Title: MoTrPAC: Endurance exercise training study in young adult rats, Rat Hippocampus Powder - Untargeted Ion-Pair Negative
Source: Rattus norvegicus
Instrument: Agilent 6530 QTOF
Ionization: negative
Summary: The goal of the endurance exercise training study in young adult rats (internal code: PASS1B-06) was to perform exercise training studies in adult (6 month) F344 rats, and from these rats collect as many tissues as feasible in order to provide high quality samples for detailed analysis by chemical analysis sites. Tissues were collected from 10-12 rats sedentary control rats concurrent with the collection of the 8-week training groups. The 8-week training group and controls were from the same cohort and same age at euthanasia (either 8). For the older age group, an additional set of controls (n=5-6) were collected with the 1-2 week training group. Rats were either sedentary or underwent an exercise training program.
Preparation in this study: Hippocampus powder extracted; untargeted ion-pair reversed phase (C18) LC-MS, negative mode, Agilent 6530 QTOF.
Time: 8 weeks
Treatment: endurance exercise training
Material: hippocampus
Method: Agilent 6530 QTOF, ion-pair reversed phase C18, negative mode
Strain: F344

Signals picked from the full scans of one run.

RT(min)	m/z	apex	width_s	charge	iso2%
14.67	789.244	1.3e4	11	-	-
14.67	361.187	9.0e3	5	1	-
14.67	953.447	7.6e3	7	1	24
14.67	931.465	5.5e3	7	1	-
14.67	959.198	5.4e3	11	1	-
14.68	568.267	8.8e4	10	1	-
14.68	808.597	6.9e3	14	-	-
14.68	393.171	5.4e3	11	-	-
14.70	555.273	2.7e4	8	1	-
14.70	675.227	7.8e3	10	-	-
14.73	531.273	2.0e4	7	1	-
14.75	705.266	1.2e4	11	-	-
14.75	874.219	8.7e3	11	-	-
14.77	507.270	8.3e3	5	-	-
14.78	653.245	1.8e4	10	1	-
14.78	590.248	7.3e3	9	-	-
14.78	570.273	6.0e3	9	-	-
14.83	524.239	1.6e5	4	1	-
14.83	325.160	1.2e5	8	-	-
14.83	629.274	3.2e4	4	1	-
14.83	626.300	2.9e4	4	1	9
14.83	609.211	2.8e4	4	-	-
14.83	606.236	1.6e4	5	1	8
14.83	694.182	9.9e3	10	-	-
14.83	850.406	8.7e3	4	1	21
14.83	327.165	7.8e3	8	-	-
14.83	407.157	6.7e3	8	-	-
14.83	1049.484	5.9e3	4	1	-
14.83	410.206	5.8e3	4	-	-
14.85	589.345	2.6e4	9	1	13
14.85	410.132	1.3e4	9	-	-
14.85	1067.530	9.3e3	5	1	25
14.85	293.158	7.0e3	5	-	-
14.85	658.369	5.9e3	5	1	22
14.85	1025.485	5.3e3	5	1	18
14.87	500.241	8.0e4	6	1	6
14.87	605.276	7.1e4	5	1	8
14.87	602.301	6.6e4	5	1	8
14.87	585.212	1.6e4	6	1	-
14.87	582.239	9.5e3	5	1	-
14.87	868.452	9.4e3	5	1	29
14.87	684.299	8.4e3	5	1	-
14.87	670.183	7.2e3	5	1	-
14.87	1043.533	6.6e3	5	1	21
14.87	687.274	6.5e3	5	-	-
14.88	690.247	9.6e3	6	-	-
14.88	775.218	6.3e3	6	1	11
14.90	61.985	5.9e4	10	-	-
14.90	578.291	5.4e3	5	1	-
14.92	972.299	1.3e4	6	1	19
14.92	124.975	1.1e4	10	-	-
14.93	779.153	7.4e3	6	1	-
14.95	714.241	6.3e3	5	1	-
14.97	483.237	1.9e4	4	1	-
14.97	146.955	1.5e4	10	-	-
14.97	597.261	8.2e3	4	-	-
15.02	718.417	1.9e4	4	1	15
15.02	522.284	1.8e4	4	1	-
15.02	146.966	1.7e4	6	-	-
15.02	603.350	1.5e4	6	1	-
15.02	655.422	7.7e3	4	1	-
15.05	509.289	8.0e4	5	1	5
15.05	982.991	1.6e4	6	1	5
15.05	594.267	1.5e4	5	1	-
15.05	124.984	9.9e3	6	-	-
15.05	572.299	9.3e3	6	1	-
15.05	581.321	6.6e3	6	-	-
15.05	591.292	5.9e3	5	-	-
15.05	679.247	5.7e3	5	-	-
15.05	424.178	5.7e3	6	-	-
15.07	339.200	4.0e4	5	1	6
15.07	980.016	1.5e4	6	1	9
15.07	603.404	8.5e3	5	1	-
15.08	483.273	1.4e4	3	1	8
15.08	598.309	1.0e4	3	1	-
15.08	682.283	5.8e3	4	-	-
15.15	554.304	1.0e5	6	-	-
15.15	556.310	5.7e3	5	-	-
15.23	524.319	1.4e4	6	1	-
15.23	546.303	7.7e3	5	-	-
15.25	478.294	3.7e4	6	1	-
15.25	255.233	1.2e4	6	1	-
15.25	753.292	1.1e4	5	1	9
15.25	838.269	9.2e3	5	1	-
15.25	563.272	8.9e3	6	1	-
15.25	673.369	6.0e3	6	1	-
15.25	325.185	5.6e3	16	-	-
15.25	923.246	5.5e3	6	1	-
15.27	583.337	1.3e5	6	1	8
15.27	580.362	1.1e5	6	1	7
15.27	668.315	1.9e4	5	1	11
15.27	544.328	1.4e4	5	1	-
15.27	662.366	1.1e4	6	1	-
15.27	665.340	9.4e3	6	-	-
15.27	1104.684	8.5e3	5	1	-
15.27	687.384	8.3e3	6	1	11
15.27	684.409	5.4e3	5	-	-
15.28	528.310	2.3e4	5	1	-
15.28	1163.647	6.6e3	6	1	22
15.28	973.626	5.7e3	5	-	-
15.30	452.278	3.2e4	5	1	5
15.30	1078.669	1.6e4	6	1	22
15.30	1004.337	8.4e3	7	1	18
15.30	537.256	5.9e3	6	1	-
15.32	437.291	3.0e4	5	1	-
15.32	59.015	7.9e3	15	-	-
15.32	947.610	7.4e3	6	1	19
15.33	554.347	3.2e5	6	1	6
15.33	557.321	3.0e5	7	1	7
15.33	1052.653	5.6e4	6	1	21
15.33	636.349	2.6e4	7	1	-
15.33	642.298	2.6e4	9	1	9
15.33	639.324	2.3e4	7	1	7
15.33	1049.677	2.0e4	5	1	18
15.33	1137.630	1.8e4	6	1	22
15.33	480.308	7.2e3	9	-	-
15.33	722.534	6.4e3	5	1	-
15.33	721.328	6.2e3	7	1	-
15.35	812.253	1.6e4	9	1	10
15.35	727.276	1.2e4	9	1	8
15.37	146.966	2.9e4	30	-	-
15.37	897.230	1.0e4	9	1	9
15.37	982.208	7.6e3	9	1	16
15.37	281.249	6.5e3	7	1	-
15.37	572.316	5.8e3	6	1	-
15.38	550.335	1.1e4	6	1	-
15.40	1030.352	7.8e3	7	1	16
15.42	478.294	4.2e4	6	1	-
15.42	563.272	8.8e3	6	1	-
15.43	583.337	1.5e5	7	1	7
15.43	580.362	1.1e5	7	1	8
15.43	662.365	1.3e4	6	1	17
15.43	1104.684	1.3e4	5	1	20
15.43	665.340	1.1e4	7	1	25
15.43	1189.661	6.1e3	6	1	23
15.43	999.642	6.1e3	5	1	23
15.45	668.314	2.1e4	8	1	8
15.45	753.291	1.1e4	8	1	12
15.45	923.247	9.2e3	9	1	11
15.45	1093.200	5.6e3	9	1	-
15.47	838.269	1.3e4	7	1	10
15.47	1008.224	7.0e3	8	1	-
15.47	367.285	5.8e3	17	1	-
15.48	327.233	9.8e4	5	1	4
15.48	848.580	1.4e4	5	1	13
15.48	655.473	7.3e3	5	1	-
15.48	822.569	6.4e3	5	1	-
15.50	412.210	2.3e4	5	-	-
15.50	409.236	1.7e4	5	1	-
15.50	677.454	9.5e3	5	1	-
15.52	599.321	5.8e4	5	1	9
15.52	684.298	1.1e4	5	1	-
15.52	769.276	5.7e3	6	1	-
15.53	640.347	1.2e4	6	1	19
15.55	653.455	5.4e3	4	1	-
15.57	436.283	1.9e4	6	-	-
15.57	824.582	9.6e3	6	1	21
15.58	473.283	6.5e4	6	1	6
15.58	470.214	1.5e4	7	1	6
15.58	798.565	8.7e3	6	1	18
15.58	737.487	7.6e3	6	1	21
15.58	552.217	5.7e3	7	1	-
15.60	303.234	7.6e5	6	1	3
15.60	629.455	1.7e5	6	1	11
15.60	388.211	1.1e5	6	1	4
15.60	607.473	9.7e4	5	1	12
15.60	385.236	5.2e4	7	1	4
15.60	714.433	2.2e4	5	1	11
15.60	955.677	1.9e4	5	1	23
15.60	711.458	1.7e4	5	1	13
15.60	467.240	1.2e4	7	1	-
15.60	473.188	1.1e4	7	1	-
15.60	555.192	5.4e3	7	1	-
15.62	524.300	1.9e4	6	1	7
15.65	601.418	1.1e4	5	1	-
15.65	788.521	6.2e3	5	1	-
15.67	462.299	1.6e5	6	1	4
15.67	547.277	3.7e4	7	1	6
15.67	632.254	2.0e4	7	1	7
15.67	717.232	1.7e4	7	1	9
15.67	802.209	1.2e4	7	1	10
15.67	544.301	1.2e4	7	1	-
15.67	887.187	1.0e4	7	1	-
15.67	972.164	8.9e3	8	1	9
15.67	925.605	8.6e3	5	1	-
15.67	605.455	7.8e3	4	1	-
15.67	1057.143	7.2e3	7	1	13
15.67	947.584	5.4e3	5	1	-
15.68	279.233	2.8e4	5	1	-
15.68	364.210	7.7e3	5	1	-
15.68	1142.119	5.9e3	7	1	-
15.70	361.236	8.3e3	5	1	-
15.70	389.296	8.0e3	4	-	-
15.72	567.342	5.4e3	8	-	-
15.78	543.341	5.5e3	8	1	-
15.82	585.352	1.8e4	8	1	10
15.82	582.377	1.1e4	7	1	-
15.85	59.015	6.2e3	21	-	-
15.88	329.249	7.6e3	6	1	-
15.90	911.764	7.4e3	18	-	-
